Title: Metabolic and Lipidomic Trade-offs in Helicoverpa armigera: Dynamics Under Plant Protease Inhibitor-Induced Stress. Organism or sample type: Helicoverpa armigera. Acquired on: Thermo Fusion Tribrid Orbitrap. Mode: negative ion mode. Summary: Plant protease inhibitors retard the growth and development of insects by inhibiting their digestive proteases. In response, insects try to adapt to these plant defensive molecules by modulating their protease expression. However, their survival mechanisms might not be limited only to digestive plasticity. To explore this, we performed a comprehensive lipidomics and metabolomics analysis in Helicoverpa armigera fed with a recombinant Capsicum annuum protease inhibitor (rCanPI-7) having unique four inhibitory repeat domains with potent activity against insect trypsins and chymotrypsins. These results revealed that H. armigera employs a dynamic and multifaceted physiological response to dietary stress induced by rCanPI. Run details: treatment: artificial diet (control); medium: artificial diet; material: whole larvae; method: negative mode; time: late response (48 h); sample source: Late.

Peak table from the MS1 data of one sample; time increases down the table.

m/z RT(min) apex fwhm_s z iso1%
559.3428 5.01 2.7e4 13 1 33
353.1301 5.01 2.4e4 18 - -
635.4534 5.01 2.2e4 23 1 45
283.2643 5.01 2.0e4 23 - -
795.4368 5.01 2.0e4 11 - -
509.3309 5.01 1.8e4 20 - -
643.3989 5.01 1.6e4 16 - -
793.2797 5.01 1.5e4 13 - -
461.3123 5.01 1.4e4 13 - -
963.4260 5.01 1.4e4 9 1 51
553.2705 5.01 1.3e4 14 - -
384.8843 5.01 1.1e4 30 - -
549.3138 5.01 1.1e4 9 - -
883.6315 5.01 1.0e4 13 - -
346.1008 5.01 1.0e4 18 - -
484.9544 5.01 9.7e3 50 - -
720.3094 5.01 9.6e3 14 - -
754.3394 5.01 9.3e3 12 - -
439.2833 5.04 8.1e4 13 1 23
343.1218 5.04 1.9e4 14 - -
446.2890 5.04 1.6e4 11 1 38
466.3023 5.04 1.6e4 11 - -
325.1325 5.04 1.6e4 14 - -
434.3044 5.04 1.5e4 14 - -
479.3102 5.04 1.2e4 13 - -
633.4376 5.04 1.1e4 18 - -
384.8622 5.04 1.0e4 105 - -
607.4587 5.07 9.2e4 119 1 41
504.8644 5.07 3.0e4 103 - -
328.1269 5.07 2.0e4 20 - -
639.4851 5.07 1.5e4 27 1 53
563.2897 5.07 1.3e4 11 - -
438.8740 5.07 1.1e4 55 - -
629.4404 5.07 9.8e3 93 - -
328.1349 5.10 4.8e4 21 - -
356.1296 5.10 3.2e4 25 - -
530.8665 5.10 3.1e4 176 - -
327.2904 5.10 2.3e4 20 - -
662.3654 5.10 1.8e4 14 - -
603.4270 5.10 1.8e4 82 1 39
